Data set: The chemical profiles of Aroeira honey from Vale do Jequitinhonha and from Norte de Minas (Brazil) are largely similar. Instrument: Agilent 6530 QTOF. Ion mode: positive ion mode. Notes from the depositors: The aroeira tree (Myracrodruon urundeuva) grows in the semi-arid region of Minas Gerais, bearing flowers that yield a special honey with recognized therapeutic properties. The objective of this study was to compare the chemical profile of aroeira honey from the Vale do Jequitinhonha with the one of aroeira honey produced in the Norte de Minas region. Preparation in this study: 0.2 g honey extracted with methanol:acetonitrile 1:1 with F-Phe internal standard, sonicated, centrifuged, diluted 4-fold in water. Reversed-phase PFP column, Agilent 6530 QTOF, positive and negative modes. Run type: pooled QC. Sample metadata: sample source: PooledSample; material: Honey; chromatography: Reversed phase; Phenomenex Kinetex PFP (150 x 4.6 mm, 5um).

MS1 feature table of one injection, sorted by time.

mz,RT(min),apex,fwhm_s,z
164.072,3.38,1.6e3,4,-
318.151,3.38,1.6e3,3,-
522.219,3.38,1.5e3,7,-
436.146,3.38,1.4e3,3,-
525.137,3.38,1.3e3,5,-
272.150,3.38,1.2e3,2,-
507.126,3.38,1.2e3,4,-
304.101,3.38,1.2e3,7,-
320.169,3.38,1.2e3,3,-
540.232,3.38,1.2e3,6,-
504.207,3.38,1.1e3,4,-
122.059,3.38,1.1e3,12,-
452.176,3.38,1.1e3,3,-
311.076,3.38,1.1e3,4,-
168.068,3.38,1.1e3,2,-
114.057,3.39,3.7e3,2,-
276.091,3.39,3.7e3,3,-
150.089,3.39,3.6e3,3,-
180.067,3.39,2.8e3,3,-
476.138,3.39,2.6e3,3,-
398.156,3.39,1.6e3,4,-
275.076,3.39,1.6e3,4,-
358.148,3.39,1.3e3,5,-
315.155,3.39,1.3e3,7,-
107.051,3.39,1.3e3,3,-
361.164,3.39,1.2e3,5,-
123.044,3.39,1.2e3,4,-
374.145,3.39,1.1e3,3,-
189.011,3.39,1.1e3,11,-
346.110,3.39,1.1e3,4,-
231.084,3.40,2.4e3,5,-
187.018,3.41,1.7e3,13,-
247.078,3.41,1.7e3,4,-
158.154,3.41,1.2e3,5,-
414.272,3.41,1.2e3,4,-
345.060,3.41,3.8e3,4,-
191.042,3.41,1.3e3,8,-
182.964,3.42,1.3e3,9,-
122.097,3.43,3.2e3,3,-
109.945,3.43,2.2e3,6,-
297.241,3.43,1.6e3,10,-
102.128,3.43,1.5e3,13,-
125.928,3.43,1.1e3,6,-
104.009,3.44,2.0e3,19,-
329.171,3.44,1.6e3,9,-
167.034,3.44,1.3e3,15,-
258.114,3.44,1.1e3,5,-
275.111,3.45,1.9e3,6,-
250.086,3.45,1.1e3,10,-
134.062,3.46,2.2e3,4,-
142.949,3.46,1.4e3,16,-
150.026,3.47,2.9e3,8,-
134.060,3.47,1.6e3,7,-
136.062,3.47,1.5e3,20,-
116.071,3.48,3.8e3,7,-
245.069,3.48,1.6e3,3,-
114.067,3.50,1.5e3,5,-
146.080,3.50,1.2e3,7,-
205.069,3.51,1.4e3,14,-
294.101,3.52,1.2e3,15,-
110.069,3.52,1.4e3,7,-
176.966,3.52,1.2e3,9,-
143.018,3.52,1.1e3,4,-
114.948,3.53,1.6e3,3,-
309.123,3.53,1.3e3,22,-
239.017,3.53,1.3e3,10,-
150.114,3.53,1.1e3,7,-
393.295,3.54,1.5e3,6,-
441.296,3.54,1.4e3,16,-
141.003,3.55,2.0e3,26,-
219.021,3.56,1.2e3,10,-
120.954,3.58,3.1e3,49,-
122.097,3.58,3.2e3,5,-
329.174,3.58,1.6e3,17,-
145.009,3.58,1.4e3,6,-
315.158,3.58,1.3e3,11,-
160.112,3.58,1.1e3,19,-
122.968,3.59,1.8e3,14,-
125.927,3.59,1.2e3,3,-
168.955,3.59,1.1e3,18,-
234.149,3.60,2.5e3,75,-
169.007,3.62,1.8e3,10,-
393.298,3.63,2.0e3,31,1
254.995,3.63,1.5e3,42,-
114.949,3.63,1.1e3,11,-
383.152,3.64,1.2e3,5,-
144.980,3.65,1.3e3,22,-
110.066,3.66,1.6e3,8,-
218.932,3.66,1.5e3,9,-
366.110,3.66,1.2e3,10,-
146.089,3.66,1.2e3,4,-
154.975,3.66,1.1e3,10,-
414.971,3.68,1.1e3,4,-
256.082,3.68,1.9e3,10,-
441.297,3.68,1.2e3,16,-
170.998,3.69,1.7e3,5,-
274.092,3.69,1.5e3,11,-
114.065,3.70,2.0e3,23,-
134.061,3.70,1.4e3,9,-
167.997,3.70,1.4e3,4,-
